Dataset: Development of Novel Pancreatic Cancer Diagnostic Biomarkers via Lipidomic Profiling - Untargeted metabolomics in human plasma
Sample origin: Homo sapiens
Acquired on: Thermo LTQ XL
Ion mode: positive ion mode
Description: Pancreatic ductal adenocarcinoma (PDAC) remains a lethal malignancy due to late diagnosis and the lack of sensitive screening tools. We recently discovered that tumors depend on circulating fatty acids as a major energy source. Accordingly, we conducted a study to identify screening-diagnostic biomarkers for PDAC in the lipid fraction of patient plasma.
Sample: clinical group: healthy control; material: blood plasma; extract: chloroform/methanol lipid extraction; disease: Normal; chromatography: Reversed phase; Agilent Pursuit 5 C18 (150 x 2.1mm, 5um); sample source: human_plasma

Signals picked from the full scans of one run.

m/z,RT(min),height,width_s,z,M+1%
224.185,1.49,1.8e6,3,-,-
359.202,1.51,3.0e6,5,-,-
391.228,1.51,2.3e6,5,-,-
405.244,1.63,1.1e6,2,-,-
376.258,1.74,3.9e7,10,1,22
393.285,1.74,1.9e7,13,1,21
398.239,1.74,1.1e7,16,1,20
121.122,1.77,5.5e7,38,-,-
79.075,1.77,5.2e6,116,-,-
61.064,1.80,1.5e7,156,-,-
145.016,1.89,1.4e6,79,-,-
217.143,1.89,1.0e6,6,-,-
121.122,1.95,5.0e7,4,-,-
205.074,1.95,1.9e6,90,-,-
286.143,1.95,1.1e6,6,-,-
189.096,1.95,7.9e5,36,-,-
62.068,2.00,7.2e5,13,-,-
316.247,2.08,6.4e5,3,-,-
302.143,2.11,6.4e5,13,-,-
231.158,2.20,6.8e5,3,-,-
260.236,2.23,4.3e6,7,1,19
121.122,2.30,5.6e7,9,1,7
103.111,2.30,2.5e7,156,1,7
199.168,2.30,1.3e6,44,-,-
83.046,2.30,8.8e5,48,-,-
121.122,2.40,4.8e7,7,-,-
245.174,2.53,7.3e5,4,-,-
121.122,2.65,4.9e7,20,-,-
274.273,2.65,8.6e5,5,-,-
302.143,2.73,1.2e6,36,-,-
288.288,2.81,2.3e6,10,-,-
313.142,2.87,1.1e6,3,-,-
276.216,2.88,2.1e6,6,-,-
259.189,2.88,2.6e7,7,1,15
281.171,2.88,1.0e7,7,1,14
185.116,2.88,2.1e6,7,-,-
260.236,2.93,4.8e6,5,-,-
149.023,2.93,2.6e6,21,-,-
302.143,2.93,1.6e6,11,-,-
279.158,2.94,2.3e7,48,1,17
205.085,2.94,5.0e6,45,-,-
121.122,2.97,4.9e7,79,-,-
301.140,2.97,1.0e7,21,-,-
393.310,3.07,2.6e7,6,1,25
415.291,3.07,1.6e6,5,-,-
288.289,3.09,1.9e6,7,-,-
290.283,3.12,4.7e6,7,-,-
199.169,3.27,8.4e7,6,1,13
287.221,3.27,5.7e7,6,1,18
111.116,3.27,2.0e7,6,-,-
309.202,3.28,2.7e7,8,1,17
304.247,3.28,2.6e7,6,1,17
149.023,3.37,1.9e6,27,-,-
281.171,3.38,1.2e6,23,-,-
302.143,3.38,1.1e6,22,-,-
468.307,3.48,1.4e6,4,-,-
542.322,3.50,7.9e5,2,-,-
135.101,3.51,7.0e5,24,-,-
494.323,3.62,2.5e6,5,-,-
316.320,3.72,1.8e6,8,-,-
568.338,3.72,1.3e6,3,-,-
104.114,3.72,1.3e6,49,-,-
544.338,3.75,1.5e6,5,-,-
521.341,3.78,2.6e6,5,-,-
520.338,3.80,9.9e6,5,-,-
478.291,3.82,8.8e5,2,-,-
214.252,3.85,1.5e6,8,-,-
288.267,3.87,1.5e6,5,-,-
281.171,3.91,6.0e5,4,-,-
518.319,3.94,1.3e6,12,-,-
496.337,3.98,2.3e7,7,1,27
522.353,4.07,9.0e6,5,1,27
544.335,4.09,8.5e5,3,-,-
230.247,4.11,6.1e6,15,1,16
318.314,4.11,1.4e6,9,-,-
316.320,4.14,1.5e6,6,-,-
480.343,4.17,1.2e6,4,-,-
205.085,4.18,2.0e6,23,-,-
256.262,4.18,4.9e6,4,-,-
279.158,4.20,9.6e6,23,-,-
343.319,4.20,2.8e6,12,-,-
365.301,4.20,1.3e6,13,-,-
325.309,4.21,4.9e6,13,1,22
510.353,4.21,1.3e6,3,-,-
280.161,4.23,1.6e6,23,-,-
301.140,4.26,3.8e6,20,-,-
228.231,4.27,6.7e6,4,-,-
282.278,4.27,4.0e6,4,-,-
270.278,4.28,1.5e6,3,-,-
281.170,4.35,5.6e5,3,-,-
283.273,4.37,1.4e6,3,-,-
284.293,4.37,7.7e5,3,-,-
546.351,4.41,2.4e6,4,-,-
524.368,4.43,1.4e7,5,1,26
298.309,4.48,5.9e6,3,1,19
301.140,4.50,3.1e6,9,-,-
325.309,4.50,5.9e5,2,-,-
242.247,4.52,1.2e6,3,-,-
270.278,4.54,6.1e6,4,1,19
292.260,4.54,7.5e5,2,-,-
